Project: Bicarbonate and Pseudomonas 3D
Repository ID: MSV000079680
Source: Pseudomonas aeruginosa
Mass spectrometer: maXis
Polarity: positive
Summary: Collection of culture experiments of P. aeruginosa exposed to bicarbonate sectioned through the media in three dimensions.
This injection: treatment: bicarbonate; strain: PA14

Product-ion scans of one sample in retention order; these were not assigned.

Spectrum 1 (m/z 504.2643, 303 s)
m/z = 106.098 119.049 151.074 173.125 177.124 248.076 265.102 265.145 281.168 293.135 294.256 319.248 337.180 359.433 401.134 410.283 425.180 446.257 458.262 459.284 476.252 485.235 486.261 487.260 488.243 488.309 490.208 504.264
RA = 9 9 8 11 10 9 9 10 7 9 10 9 8 7 10 7 8 7 9 10 8 8 36 12 8 9 8 100

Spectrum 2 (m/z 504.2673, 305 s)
m/z = 121.108 139.899 157.102 209.127 219.127 228.176 253.029 267.171 295.188 303.200 303.241 309.259 315.036 331.128 333.272 356.143 411.045 414.215 424.259 435.175 452.427 460.261 468.233 486.257 488.302 496.262 502.080 504.264
RA = 9 9 12 9 12 8 11 11 10 11 8 9 9 7 7 11 13 13 7 8 11 11 10 18 11 9 7 100

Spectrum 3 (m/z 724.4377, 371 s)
m/z = 67.910 185.090 209.114 218.912 241.026 260.973 292.167 308.228 309.210 320.867 338.200 345.207 368.924 370.916 395.082 397.152 437.193 437.271 438.200 439.207 439.239 453.168 473.160 489.228 525.772 590.122 595.087 624.219
RA = 14 9 10 8 10 9 9 10 9 8 8 10 8 9 8 10 100 8 25 10 8 13 8 11 9 9 11 9

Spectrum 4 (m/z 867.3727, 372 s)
m/z = 98.101 219.136 235.811 253.209 303.137 353.283 399.031 426.945 437.195 438.183 445.120 453.167 454.172 455.169 456.189 458.744 470.863 472.918 480.226 503.158 604.544 633.816 665.023 732.691 737.314 747.214 775.249 865.226
RA = 12 9 11 15 9 9 12 9 12 13 9 100 34 20 10 14 9 12 11 13 10 12 9 9 10 10 10 10

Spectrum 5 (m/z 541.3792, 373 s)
m/z = 136.928 164.806 184.077 198.089 233.045 238.238 263.048 270.186 271.189 272.130 272.201 273.203 273.260 274.206 309.168 481.168
RA = 2 2 2 3 3 3 3 80 22 2 100 22 2 4 2 3

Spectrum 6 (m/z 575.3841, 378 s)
m/z = 133.101 145.076 151.074 174.058 189.106 246.753 255.132 270.924 272.198 288.151 288.196 288.928 289.198 289.993 290.254 300.947 303.137 303.224 307.196 323.221 328.099 341.101 348.298 419.010 450.218 465.255 468.274 568.157
RA = 12 10 11 10 12 11 10 12 12 15 100 12 23 11 11 10 11 10 12 10 10 10 11 10 11 13 12 10

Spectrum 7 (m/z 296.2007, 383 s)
m/z = 71.947 111.103 137.129 158.059 158.866 159.067 168.080 172.075 173.080 175.069 183.064 184.073 185.078 186.092 187.091 188.061 197.080 198.091 210.093 212.108 224.096 238.094 245.108 251.204 252.147 257.902 281.172 296.202
RA = 16 14 13 13 14 100 14 16 19 15 29 81 20 23 13 14 14 24 35 15 13 13 15 13 14 13 13 62

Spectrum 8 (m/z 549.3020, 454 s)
m/z = 104.987 119.082 137.133 165.959 171.006 211.211 235.109 248.163 271.133 273.108 282.159 291.240 293.204 296.871 309.133 309.168 309.262 321.214 324.268 335.216 339.158 377.139 379.169 380.166 403.223 419.189 507.133 547.281
RA = 12 12 14 10 14 11 10 11 12 12 11 12 13 14 11 10 11 13 11 11 18 10 100 44 10 12 11 12

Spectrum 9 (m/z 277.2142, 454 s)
m/z = 93.031 96.890 97.993 103.055 121.028 122.034 132.046 138.091 143.079 146.059 147.067 149.022 149.051 150.023 174.052 175.061 176.068 188.069 189.074 190.912 191.057 201.049 202.090 203.089 222.153 236.055 261.175 275.186
RA = 7 5 5 6 23 6 7 6 6 9 6 100 7 21 11 35 6 14 5 6 7 6 10 6 5 5 6 10

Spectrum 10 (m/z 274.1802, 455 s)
m/z = 93.069 99.983 104.046 109.065 117.058 119.051 124.083 130.065 147.064 148.069 150.060 159.061 160.041 162.054 174.145 175.062 176.064 177.087 184.099 186.055 187.056 188.067 189.073 199.002 202.088 243.141 258.199 274.182
RA = 11 13 11 10 11 11 10 12 31 11 11 22 11 9 10 100 17 10 9 21 10 24 10 12 16 11 9 62

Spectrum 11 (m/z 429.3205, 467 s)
m/z = 97.068 103.057 105.063 109.096 121.064 121.092 123.113 161.031 189.161 201.026 223.132 239.113 267.883 311.290 311.823 315.968 324.325 325.329 326.341 332.231 335.096 347.308 348.921 355.218 383.260 387.278 394.222 429.321
RA = 12 11 8 10 12 10 10 9 11 8 8 13 12 10 12 9 37 10 8 8 9 9 8 9 12 15 9 100

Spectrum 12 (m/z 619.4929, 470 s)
m/z = 95.083 123.120 149.056 164.928 190.012 198.988 252.191 277.226 288.188 292.143 304.258 307.252 311.264 319.224 321.240 322.199 322.245 323.200 323.257 324.892 326.007 329.180 334.143 347.208 349.235 379.262 410.058 452.333
RA = 12 15 12 12 12 12 14 12 24 12 24 13 15 24 100 12 30 13 13 16 14 18 14 12 22 13 15 14

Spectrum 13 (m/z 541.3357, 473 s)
m/z = 82.025 169.045 175.106 187.053 197.122 211.131 211.167 225.146 229.142 231.179 258.160 293.210 297.233 307.220 311.258 321.242 343.218 357.190 358.194 360.194 371.207 395.280 396.276 397.218 405.165 411.133 471.911 541.335
RA = 9 23 8 8 9 17 8 20 11 8 8 8 9 9 13 9 14 21 13 8 11 25 12 8 8 9 8 100

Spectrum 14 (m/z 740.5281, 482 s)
m/z = 120.965 142.941 164.007 182.028 191.189 231.908 302.238 323.146 351.268 370.254 376.326 377.280 381.261 382.089 382.265 385.239 404.210 417.278 421.328 428.845 431.326 577.513 599.496 603.535 697.484 699.348 699.532 740.519
RA = 10 7 10 5 5 6 5 5 5 5 5 8 100 5 24 7 5 6 5 6 5 17 5 15 6 5 5 12

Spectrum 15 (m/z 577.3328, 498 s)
m/z = 107.083 109.096 133.085 147.077 231.270 253.107 265.737 274.202 279.195 280.169 291.234 293.211 294.226 301.142 305.247 307.181 307.220 321.240 347.259 367.006 367.185 379.168 380.177 399.170 489.206 501.379 568.261 577.334
RA = 14 13 17 13 13 13 13 14 14 13 15 12 14 26 14 12 24 12 12 14 12 100 15 13 13 23 12 12

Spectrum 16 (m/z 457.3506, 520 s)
m/z = 99.055 105.065 126.053 128.112 133.103 150.135 158.105 169.098 175.148 178.123 185.006 245.073 255.072 261.220 270.123 273.268 282.316 294.168 303.272 319.277 320.261 324.179 342.307 346.205 361.263 391.239 429.363 457.351
RA = 7 9 8 8 7 8 10 6 8 7 10 8 8 10 8 7 10 7 7 7 7 8 7 7 7 7 7 100

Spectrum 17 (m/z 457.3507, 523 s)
m/z = 95.084 110.104 112.878 113.060 121.101 122.075 153.055 175.083 190.158 191.181 196.172 200.156 204.070 205.165 211.171 223.044 225.100 247.119 255.129 256.099 277.110 283.236 297.125 337.181 339.291 353.201 394.230 457.354
RA = 16 13 11 13 13 14 16 11 13 15 12 13 12 11 13 13 11 15 15 11 13 14 12 12 14 15 11 100

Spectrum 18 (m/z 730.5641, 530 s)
m/z = 86.102 89.057 97.100 117.094 133.086 177.112 184.072 195.120 239.158 279.172 299.291 327.200 343.267 349.293 363.291 365.173 375.304 401.190 406.295 420.305 421.258 424.255 498.336 589.520 591.571 707.350 713.555 730.554
RA = 14 27 18 14 35 23 100 13 14 18 31 14 14 14 14 14 14 17 15 15 42 18 16 27 23 14 17 24

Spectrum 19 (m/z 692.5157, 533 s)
m/z = 127.133 128.081 159.117 169.088 172.121 184.086 184.107 220.117 258.260 277.219 282.287 307.219 335.222 364.276 375.285 377.267 377.302 379.247 379.277 384.226 393.288 447.304 547.412 551.501 552.500 553.504 689.068 689.438
RA = 28 29 34 31 35 53 28 28 29 31 30 32 70 30 29 68 39 42 45 30 30 31 29 100 73 28 29 35

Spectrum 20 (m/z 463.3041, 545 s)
m/z = 89.056 95.048 101.071 107.067 124.079 145.119 184.029 191.082 196.060 207.134 217.201 235.128 240.240 247.206 248.111 259.178 275.208 323.260 331.161 335.256 351.177 373.263 374.354 460.223 460.368 461.322 461.361 463.306
RA = 12 11 15 14 13 13 16 12 14 14 11 11 15 12 11 11 12 13 12 12 24 14 12 11 12 17 11 100

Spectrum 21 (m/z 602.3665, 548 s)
m/z = 86.875 200.147 201.119 218.151 219.121 228.136 231.149 246.147 247.154 250.144 276.066 292.156 294.165 302.224 305.242 322.250 348.218 358.172 370.199 430.230 482.324 487.289 490.234 499.316 517.327 542.336 543.351 602.367
RA = 15 13 18 20 14 13 14 35 24 12 12 16 13 13 22 13 17 12 13 17 21 13 14 14 17 35 26 100

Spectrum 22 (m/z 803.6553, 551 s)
m/z = 83.082 131.081 131.159 133.084 178.117 182.031 184.073 185.078 264.267 343.771 375.312 378.209 393.302 405.233 405.291 418.241 427.285 432.185 433.322 445.294 463.361 481.241 494.563 503.397 585.861 620.598 623.732 803.658
RA = 5 6 5 6 7 6 100 19 5 5 6 5 6 5 5 5 6 5 5 6 6 5 8 5 5 7 5 22

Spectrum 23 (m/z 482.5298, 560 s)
m/z = 77.112 95.081 107.083 133.099 169.051 174.084 215.172 217.063 223.203 254.287 255.285 260.167 263.170 265.041 269.901 273.150 275.178 277.090 281.238 310.350 316.130 341.296 351.204 380.952 431.396 464.517 480.551 482.528
RA = 12 11 10 20 11 11 12 11 11 23 10 10 13 10 11 15 12 12 14 10 10 10 10 10 10 10 35 100

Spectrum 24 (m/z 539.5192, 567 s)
m/z = 95.092 101.070 132.098 133.083 150.096 157.090 201.074 203.236 233.084 235.164 236.131 252.268 254.272 264.267 265.275 266.276 282.279 282.317 283.284 287.277 366.198 475.315 477.330 520.516 536.587 537.332 537.583 537.594
RA = 8 8 6 6 6 6 6 8 7 6 7 19 7 100 12 9 11 12 15 6 6 6 6 9 13 11 6 8

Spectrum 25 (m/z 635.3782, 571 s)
m/z = 62.996 101.073 123.118 205.090 211.095 225.148 226.180 251.092 264.269 269.079 283.259 286.177 297.162 334.175 364.254 369.226 379.332 381.219 385.228 408.418 416.285 523.346 575.351 576.382 632.479 632.616 633.480 635.375
RA = 25 22 21 21 20 20 25 60 29 22 20 23 20 20 20 22 23 21 35 21 20 21 26 27 22 24 20 100

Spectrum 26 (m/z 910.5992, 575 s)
m/z = 162.074 185.853 218.113 265.253 283.015 311.261 313.274 322.281 334.087 339.290 409.200 412.379 463.156 475.368 494.569 495.561 498.588 511.966 552.268 574.575 575.503 576.511 577.521 578.524 579.520 583.155 740.524 910.605
RA = 47 6 5 6 6 10 7 6 10 9 6 6 6 6 6 8 6 7 7 6 18 9 100 33 17 6 14 19

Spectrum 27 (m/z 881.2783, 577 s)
m/z = 128.141 162.079 172.115 173.118 243.054 260.162 267.997 296.306 298.940 305.982 330.115 395.159 446.215 447.404 465.401 471.106 472.108 473.105 474.105 475.094 478.346 529.150 535.354 535.870 545.289 595.417 605.520 696.628
RA = 6 5 7 4 4 4 4 5 4 6 4 4 4 4 4 100 37 77 27 11 4 4 4 5 5 4 4 4

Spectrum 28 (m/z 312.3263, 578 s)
m/z = 88.078 91.050 94.883 97.060 105.064 130.059 146.061 147.066 167.085 175.061 176.065 177.982 186.055 188.072 193.087 196.082 200.072 200.899 201.072 208.179 212.069 225.060 256.197 259.177 268.208 270.852 310.306 312.329
RA = 17 12 12 14 12 12 35 28 14 100 12 15 35 25 16 12 18 12 14 12 12 12 13 12 12 14 13 46

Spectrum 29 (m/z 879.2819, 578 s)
m/z = 133.089 175.135 184.072 205.105 283.997 305.144 306.009 340.176 350.262 389.322 403.367 444.273 459.233 466.018 471.107 472.108 473.105 474.104 475.110 475.359 487.830 513.352 543.368 549.467 577.521 591.493 637.309 712.487
RA = 6 6 5 6 9 6 6 6 5 6 5 6 6 6 100 36 53 14 12 5 6 6 7 6 7 6 5 6

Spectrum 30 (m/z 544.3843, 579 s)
m/z = 93.064 95.081 101.073 107.091 110.060 151.072 183.064 185.080 192.136 207.069 219.093 225.075 226.079 229.086 229.137 237.079 253.140 263.160 265.121 281.135 341.248 349.277 370.259 434.250 451.150 497.386 510.977 541.493
RA = 20 19 20 20 22 21 39 100 24 43 19 82 43 18 21 19 18 19 19 28 19 18 21 18 22 27 19 19

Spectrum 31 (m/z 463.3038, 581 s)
m/z = 98.019 113.066 123.043 124.084 125.071 133.067 135.076 181.829 184.072 185.133 207.062 225.078 231.100 275.079 277.226 282.129 284.317 300.064 351.177 352.180 354.247 403.239 403.375 415.376 417.331 461.356 461.421 463.304
RA = 10 11 17 11 12 11 11 11 10 11 12 10 10 11 12 11 11 12 50 24 10 11 12 15 16 15 11 100

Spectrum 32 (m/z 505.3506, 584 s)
m/z = 101.105 112.084 158.096 165.113 166.051 176.039 178.083 203.144 238.042 254.244 256.269 269.105 291.195 293.024 348.098 371.307 376.793 389.037 391.216 414.365 424.796 457.328 460.355 461.409 464.309 503.331 503.364 505.351
RA = 24 25 23 24 22 27 25 26 22 22 30 24 24 23 22 24 24 28 22 26 24 24 27 25 23 100 30 70

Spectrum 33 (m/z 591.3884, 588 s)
m/z = 81.068 124.083 125.080 163.212 167.088 184.077 235.076 245.241 251.128 286.311 288.191 310.306 311.254 315.198 322.014 342.303 347.163 357.179 367.150 478.273 479.265 499.410 549.297 588.385 588.439 589.383 589.434 591.387
RA = 14 21 14 16 14 16 14 13 14 13 17 17 17 14 13 15 15 15 15 14 74 14 14 22 16 15 15 100

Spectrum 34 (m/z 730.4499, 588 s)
m/z = 99.112 109.094 121.938 131.034 158.073 184.072 184.782 247.172 300.164 306.176 324.191 337.166 346.161 346.227 349.248 366.186 389.174 401.318 421.251 480.134 482.140 554.331 577.390 589.514 670.436 672.444 728.611 730.449
RA = 12 12 13 13 13 100 12 13 16 15 12 12 14 13 15 16 14 13 14 14 12 14 14 29 15 13 21 68

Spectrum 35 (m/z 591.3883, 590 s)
m/z = 83.082 101.091 124.088 131.163 165.054 231.122 249.138 253.218 255.078 261.168 293.211 320.197 323.950 339.199 362.276 366.161 367.145 413.292 479.262 480.269 525.425 527.030 529.346 538.796 588.235 588.448 588.568 591.388
RA = 6 5 4 4 4 4 4 4 4 4 4 5 4 4 4 5 6 4 22 7 4 5 4 4 4 6 5 100

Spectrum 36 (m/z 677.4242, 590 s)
m/z = 123.111 124.086 125.084 161.084 191.184 194.122 235.238 260.167 276.158 279.152 311.149 322.246 376.214 396.308 413.313 435.174 455.348 497.369 505.271 506.283 565.286 566.307 608.423 617.401 618.408 618.445 675.549 677.424
RA = 7 8 7 8 7 7 7 8 10 7 7 7 7 7 7 8 8 7 21 9 7 11 7 32 8 13 7 100

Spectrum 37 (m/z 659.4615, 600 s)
m/z = 149.129 177.087 202.031 204.070 223.195 260.161 266.149 269.147 271.150 285.283 297.145 321.241 335.215 353.212 375.382 413.267 443.321 445.259 463.267 465.336 487.318 515.368 547.333 569.527 577.471 599.444 656.434 659.458
RA = 15 15 14 15 15 23 14 19 17 17 15 14 17 40 13 27 14 24 13 17 14 16 31 14 17 34 19 100

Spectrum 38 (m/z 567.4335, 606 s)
m/z = 111.113 133.085 135.085 175.109 187.905 195.173 197.108 202.122 203.127 220.133 221.117 229.842 230.114 232.132 248.128 249.129 250.136 264.265 266.138 266.203 267.142 284.155 310.309 357.287 372.268 377.301 425.398 487.448
RA = 6 7 7 24 6 7 7 29 9 24 10 7 22 7 100 20 15 16 87 6 9 7 10 8 7 7 24 6

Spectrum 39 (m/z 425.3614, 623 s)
m/z = 87.903 95.081 97.100 101.069 123.116 125.095 130.157 132.080 135.051 135.113 137.126 139.107 149.102 149.148 175.148 179.180 185.006 189.000 221.230 239.098 304.319 316.226 324.327 324.366 342.171 391.354 406.377 425.361
RA = 6 7 6 6 6 6 6 6 5 7 6 6 5 5 6 6 6 5 6 5 6 7 14 5 5 5 7 100

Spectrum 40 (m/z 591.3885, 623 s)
m/z = 121.068 121.097 126.055 140.080 146.066 149.058 149.092 155.118 163.116 179.111 185.079 193.047 211.057 213.076 235.162 236.071 266.165 279.159 291.243 309.336 479.262 481.280 533.381 535.312 539.502 588.429 589.398 591.388
RA = 7 6 6 6 7 7 7 6 9 7 6 11 7 18 7 6 6 7 6 8 9 8 10 8 8 7 13 100

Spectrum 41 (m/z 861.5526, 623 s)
m/z = 95.085 149.057 415.176 416.181 425.366 471.239 472.241 527.301 528.304 563.227 564.235 581.238 582.244 583.371 584.362 619.287 620.295 637.303 638.301 675.354 676.352 693.365 694.361 731.412 732.413 750.454 858.517 861.561
RA = 6 8 70 24 6 96 24 100 28 25 14 58 15 11 6 16 21 34 18 26 13 14 11 21 11 7 8 9

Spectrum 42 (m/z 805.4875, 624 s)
m/z = 163.110 184.071 219.171 231.103 283.995 286.180 288.076 299.163 365.940 415.174 416.181 471.240 472.238 473.246 503.340 527.300 527.351 528.305 563.230 564.235 576.769 581.235 583.361 619.292 675.355 731.422 733.451 788.482
RA = 30 44 12 11 10 10 12 16 12 79 34 100 39 11 10 99 17 25 17 15 10 35 17 36 13 16 12 15

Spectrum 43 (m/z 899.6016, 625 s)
m/z = 49.941 163.075 163.111 166.974 202.109 203.139 213.092 219.171 219.221 220.177 255.233 260.157 323.112 367.169 417.347 421.181 477.354 510.330 522.458 681.443 701.499 749.638 763.515 792.472 844.564 894.170 897.578 899.601
RA = 3 3 4 3 3 3 5 17 4 3 5 3 2 4 3 2 2 4 3 2 2 3 3 3 3 4 6 100

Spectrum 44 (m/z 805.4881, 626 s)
m/z = 133.087 163.111 175.061 184.072 185.079 255.233 276.164 323.181 366.351 415.179 415.242 416.182 427.355 471.236 472.236 527.301 528.302 529.302 563.235 575.357 581.237 583.356 619.295 621.315 675.346 731.418 732.418 802.689
RA = 21 39 17 59 17 18 17 19 17 85 17 73 22 72 23 100 24 21 30 19 20 20 22 25 32 20 21 18

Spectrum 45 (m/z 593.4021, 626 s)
m/z = 101.065 111.088 127.086 151.072 167.074 177.126 193.121 195.059 212.883 213.075 247.250 265.173 277.295 286.176 287.146 288.195 306.179 313.168 315.229 367.146 377.317 381.366 479.266 481.280 533.375 546.424 591.386 593.404
RA = 10 9 9 10 19 9 9 18 11 32 9 10 9 9 14 9 11 9 9 9 10 11 14 10 33 10 50 100

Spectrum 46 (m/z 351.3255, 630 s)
m/z = 93.068 97.100 116.106 116.989 125.057 138.063 158.159 172.175 184.070 187.159 190.154 199.111 230.134 238.109 239.193 245.225 251.078 252.099 263.202 280.202 284.295 289.150 293.251 295.054 308.266 349.187 349.275 349.312
RA = 15 12 18 13 12 12 16 19 16 13 12 12 12 13 14 12 13 13 14 13 100 13 16 14 14 12 12 23

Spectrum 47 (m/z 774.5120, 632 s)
m/z = 101.087 108.048 124.114 184.072 185.071 195.012 195.087 211.095 249.119 283.275 286.093 288.191 295.121 306.178 323.181 334.166 391.216 392.278 403.359 481.280 487.440 633.582 654.486 714.486 734.052 772.506 772.591 774.516
RA = 12 15 14 23 12 12 14 14 12 13 15 21 18 16 12 14 13 12 21 13 13 22 12 19 13 43 12 100

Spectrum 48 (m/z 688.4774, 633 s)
m/z = 83.875 205.087 223.097 233.081 251.092 269.104 270.107 271.107 307.155 308.147 309.150 325.166 385.235 459.267 519.290 549.488 550.493 551.507 571.406 575.510 579.305 579.393 628.450 629.457 631.421 632.417 686.461 688.476
RA = 9 27 14 26 100 83 28 12 26 24 10 31 9 12 16 16 11 16 12 9 11 10 21 17 32 15 18 69

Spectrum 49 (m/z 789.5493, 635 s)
m/z = 89.058 124.997 125.078 133.083 149.104 184.072 185.078 247.144 278.144 279.088 286.177 289.144 317.005 339.287 352.290 353.164 378.098 434.333 455.169 485.372 543.305 605.556 606.550 767.504 785.645 786.586 787.563 789.542
RA = 9 10 9 9 9 100 18 8 8 7 7 9 7 10 9 7 11 7 8 8 7 10 9 7 7 15 15 23

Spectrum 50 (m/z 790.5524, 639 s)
m/z = 130.157 166.099 175.148 184.072 184.100 185.081 209.110 255.237 273.169 282.145 341.297 357.205 365.138 369.271 489.368 605.474 605.549 606.539 786.517 786.585 787.502 787.546 787.601 788.533 788.604 788.677 788.867 790.552
RA = 11 11 12 100 21 13 11 11 16 12 10 11 11 12 13 12 13 14 11 16 11 16 12 15 23 14 11 41

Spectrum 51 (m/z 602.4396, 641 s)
m/z = 101.069 124.084 133.059 161.060 165.061 179.070 207.066 208.070 223.099 225.076 226.079 243.087 281.135 282.141 321.132 337.203 349.232 416.246 433.259 488.290 489.309 490.315 491.317 493.278 494.282 545.383 600.423 602.441
RA = 8 12 9 9 6 13 30 9 8 97 25 9 13 9 8 8 7 6 15 7 7 21 7 25 6 32 26 100
